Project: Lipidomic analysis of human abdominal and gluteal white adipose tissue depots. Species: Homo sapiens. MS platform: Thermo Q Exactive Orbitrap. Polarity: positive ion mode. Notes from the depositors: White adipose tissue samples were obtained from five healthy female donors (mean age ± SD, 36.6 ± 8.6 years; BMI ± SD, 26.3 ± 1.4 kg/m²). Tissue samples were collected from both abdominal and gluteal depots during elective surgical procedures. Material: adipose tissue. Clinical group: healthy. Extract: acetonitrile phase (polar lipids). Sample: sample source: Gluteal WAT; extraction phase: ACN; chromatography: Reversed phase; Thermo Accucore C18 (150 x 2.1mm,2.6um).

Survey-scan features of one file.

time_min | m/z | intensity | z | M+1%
6.77 | 482.857 | 5.3e4 | - | -
6.77 | 558.858 | 5.1e4 | - | -
6.77 | 532.883 | 5.0e4 | - | -
6.77 | 497.425 | 4.8e4 | - | -
6.77 | 516.391 | 4.7e4 | - | -
6.77 | 430.855 | 4.3e4 | - | -
6.81 | 472.292 | 6.4e4 | - | -
6.81 | 294.241 | 6.4e4 | - | -
6.81 | 556.422 | 6.0e4 | - | -
6.81 | 642.472 | 4.4e4 | - | -
6.86 | 478.391 | 4.6e5 | 1 | 33
6.86 | 488.874 | 2.1e5 | - | -
6.86 | 565.406 | 2.1e5 | - | -
6.86 | 798.566 | 1.8e5 | - | -
6.86 | 510.329 | 1.7e5 | - | -
6.86 | 573.851 | 9.5e4 | - | -
6.86 | 453.862 | 9.1e4 | 1 | 47
6.86 | 354.895 | 7.6e4 | - | -
6.86 | 293.175 | 6.1e4 | - | -
6.86 | 270.316 | 4.9e4 | - | -
6.90 | 327.254 | 4.8e5 | - | -
6.90 | 508.459 | 4.8e5 | 1 | 30
6.90 | 352.898 | 2.2e5 | - | -
6.90 | 399.348 | 6.5e4 | - | -
6.90 | 376.271 | 5.5e4 | - | -
6.90 | 287.149 | 5.3e4 | - | -
6.90 | 475.311 | 5.0e4 | - | -
6.90 | 284.911 | 4.9e4 | - | -
6.95 | 471.289 | 1.6e5 | - | -
6.95 | 290.867 | 1.4e5 | - | -
6.95 | 358.855 | 1.3e5 | - | -
6.95 | 426.842 | 1.0e5 | - | -
6.95 | 410.857 | 9.1e4 | - | -
6.95 | 464.896 | 7.5e4 | - | -
6.95 | 327.346 | 5.6e4 | - | -
6.95 | 647.385 | 4.3e4 | - | -
6.99 | 502.412 | 2.0e5 | - | -
6.99 | 485.362 | 8.1e4 | - | -
6.99 | 759.575 | 6.8e4 | - | -
7.04 | 430.915 | 5.7e5 | - | -
7.04 | 498.902 | 3.1e5 | - | -
7.04 | 583.880 | 2.6e5 | - | -
7.04 | 328.257 | 9.7e4 | - | -
7.04 | 651.868 | 7.3e4 | - | -
7.04 | 260.158 | 7.0e4 | - | -
7.04 | 301.294 | 5.5e4 | - | -
7.04 | 315.254 | 5.5e4 | - | -
7.04 | 452.338 | 4.2e4 | - | -
7.08 | 464.432 | 3.8e5 | 1 | 30
7.08 | 647.514 | 3.3e5 | 1 | 38
7.08 | 326.342 | 2.5e5 | - | -
7.08 | 436.872 | 2.0e5 | - | -
7.08 | 491.407 | 1.6e5 | - | -
7.08 | 437.876 | 1.5e5 | - | -
7.08 | 756.556 | 1.3e5 | - | -
7.08 | 505.865 | 1.2e5 | - | -
7.08 | 494.831 | 9.5e4 | - | -
7.08 | 780.555 | 8.8e4 | - | -
7.08 | 659.289 | 8.8e4 | - | -
7.08 | 969.739 | 8.1e4 | - | -
7.08 | 257.100 | 6.8e4 | - | -
7.08 | 683.368 | 6.7e4 | - | -
7.08 | 824.582 | 5.6e4 | - | -
7.08 | 426.395 | 5.4e4 | - | -
7.08 | 257.191 | 5.2e4 | - | -
7.08 | 358.151 | 5.0e4 | - | -
7.08 | 340.932 | 4.7e4 | - | -
7.12 | 447.905 | 2.6e5 | - | -
7.12 | 971.754 | 1.5e5 | 1 | 55
7.12 | 530.443 | 1.2e5 | - | -
7.12 | 369.889 | 1.1e5 | - | -
7.12 | 365.278 | 7.9e4 | - | -
7.12 | 427.848 | 5.9e4 | - | -
7.12 | 783.574 | 5.3e4 | - | -
7.12 | 808.588 | 4.8e4 | - | -
7.12 | 282.280 | 4.6e4 | - | -
7.12 | 415.212 | 4.5e4 | - | -
7.12 | 261.093 | 4.2e4 | - | -
7.17 | 673.530 | 5.4e5 | 1 | 46
7.17 | 420.886 | 3.2e5 | - | -
7.17 | 379.917 | 1.9e5 | - | -
7.17 | 612.165 | 1.8e5 | 1 | 53
7.17 | 371.102 | 1.8e5 | - | -
7.17 | 515.893 | 1.8e5 | - | -
7.17 | 517.904 | 1.5e5 | 2 | 79
7.17 | 504.861 | 1.3e5 | - | -
7.17 | 400.416 | 8.9e4 | - | -
7.17 | 355.071 | 7.3e4 | - | -
7.17 | 589.839 | 5.8e4 | - | -
7.17 | 445.121 | 5.6e4 | - | -
7.17 | 374.840 | 5.6e4 | - | -
7.17 | 370.296 | 5.0e4 | - | -
7.17 | 630.806 | 5.0e4 | - | -
7.21 | 697.478 | 3.0e5 | - | -
7.21 | 647.424 | 2.9e5 | - | -
7.21 | 300.896 | 2.8e5 | - | -
7.21 | 710.492 | 1.2e5 | - | -
7.21 | 641.839 | 7.3e4 | - | -
7.21 | 786.601 | 6.0e4 | - | -
7.21 | 443.833 | 5.8e4 | - | -
7.21 | 439.873 | 5.3e4 | - | -
7.21 | 558.474 | 4.8e4 | - | -
7.21 | 269.175 | 4.5e4 | - | -
7.21 | 341.269 | 4.3e4 | - | -
7.25 | 420.406 | 3.4e5 | 1 | 27
7.25 | 784.587 | 1.0e5 | - | -
7.25 | 546.833 | 6.7e4 | - | -
7.25 | 476.309 | 5.7e4 | - | -
7.25 | 292.864 | 5.4e4 | - | -
7.25 | 513.389 | 5.4e4 | - | -
7.25 | 645.472 | 5.1e4 | - | -
7.25 | 373.901 | 5.0e4 | - | -
7.25 | 408.920 | 5.0e4 | - | -
7.25 | 342.869 | 4.7e4 | - | -
7.25 | 477.098 | 4.1e4 | - | -
7.30 | 368.883 | 2.3e5 | - | -
7.30 | 403.379 | 1.1e5 | - | -
7.30 | 395.289 | 5.6e4 | - | -
7.30 | 411.120 | 5.0e4 | - | -
7.30 | 598.445 | 4.4e4 | - | -
7.35 | 427.600 | 6.3e4 | - | -
7.35 | 453.399 | 4.2e4 | - | -
7.35 | 431.238 | 4.2e4 | - | -
7.39 | 776.581 | 1.5e5 | - | -
7.39 | 322.186 | 7.4e4 | - | -
7.39 | 859.608 | 6.9e4 | - | -
7.39 | 497.425 | 4.6e4 | - | -
7.43 | 510.357 | 5.0e4 | - | -
7.48 | 537.315 | 3.5e5 | - | -
7.48 | 582.373 | 3.0e5 | - | -
7.48 | 583.379 | 3.0e5 | - | -
7.48 | 426.323 | 1.6e5 | - | -
7.48 | 851.638 | 1.4e5 | 1 | 41
7.48 | 915.671 | 9.8e4 | - | -
7.48 | 446.889 | 7.2e4 | - | -
7.48 | 746.565 | 4.7e4 | - | -
7.48 | 284.911 | 4.7e4 | - | -
7.53 | 359.353 | 1.3e5 | - | -
7.53 | 376.379 | 1.1e5 | - | -
7.53 | 670.469 | 5.7e4 | - | -
7.53 | 270.215 | 5.4e4 | - | -
7.53 | 614.820 | 5.3e4 | - | -
7.53 | 587.337 | 4.7e4 | - | -
7.53 | 558.403 | 4.5e4 | - | -
7.53 | 760.824 | 4.4e4 | - | -
7.62 | 448.392 | 5.5e5 | - | -
7.62 | 431.353 | 1.4e5 | - | -
7.62 | 255.196 | 4.6e4 | - | -
7.62 | 623.454 | 4.4e4 | - | -
7.62 | 431.919 | 4.0e4 | - | -
7.66 | 449.357 | 1.9e5 | - | -
7.66 | 752.525 | 1.6e5 | - | -
7.66 | 427.379 | 1.5e5 | - | -
7.66 | 472.438 | 1.1e5 | - | -
7.66 | 556.365 | 1.0e5 | - | -
7.66 | 828.556 | 1.0e5 | - | -
7.66 | 444.406 | 9.6e4 | - | -
7.66 | 490.871 | 7.2e4 | - | -
7.66 | 557.415 | 5.4e4 | - | -
7.66 | 511.821 | 4.7e4 | - | -
7.66 | 283.227 | 4.6e4 | - | -
7.71 | 778.540 | 3.4e5 | 1 | 51
7.71 | 661.530 | 3.1e5 | 1 | 42
7.71 | 470.422 | 1.2e5 | - | -
7.71 | 572.848 | 9.0e4 | - | -
7.71 | 561.320 | 7.0e4 | - | -
7.75 | 566.890 | 2.2e5 | - | -
7.75 | 425.364 | 2.0e5 | 1 | 29
7.75 | 634.878 | 1.4e5 | - | -
7.75 | 802.597 | 1.2e5 | 1 | 56
7.75 | 307.191 | 9.5e4 | - | -
7.75 | 719.856 | 5.6e4 | - | -
7.75 | 442.126 | 4.1e4 | - | -
7.75 | 495.835 | 4.1e4 | - | -
7.80 | 461.364 | 4.6e5 | - | -
7.80 | 506.422 | 2.6e5 | 1 | 38
7.80 | 800.582 | 1.7e5 | 1 | 54
7.80 | 692.836 | 7.9e4 | - | -
7.80 | 640.836 | 5.7e4 | - | -
7.80 | 527.368 | 4.9e4 | - | -
7.80 | 482.856 | 4.7e4 | - | -
7.80 | 864.766 | 3.9e4 | - | -
7.80 | 548.348 | 3.7e4 | - | -
7.84 | 414.432 | 2.2e5 | 1 | 32
7.84 | 351.100 | 1.5e5 | - | -
7.84 | 651.337 | 4.9e4 | - | -
7.84 | 561.111 | 4.6e4 | - | -
7.84 | 281.212 | 4.2e4 | - | -
7.84 | 463.320 | 4.1e4 | - | -
7.88 | 804.556 | 4.8e5 | - | -
7.88 | 499.321 | 1.4e5 | 1 | 35
7.88 | 790.561 | 1.1e5 | - | -
7.88 | 352.358 | 8.2e4 | - | -
7.88 | 770.853 | 5.6e4 | - | -
7.88 | 726.024 | 4.3e4 | - | -
7.88 | 401.219 | 3.8e4 | - | -
7.93 | 687.545 | 1.2e5 | - | -
7.93 | 449.362 | 5.8e4 | - | -
7.97 | 624.849 | 1.0e5 | - | -
7.97 | 687.387 | 4.5e4 | - | -
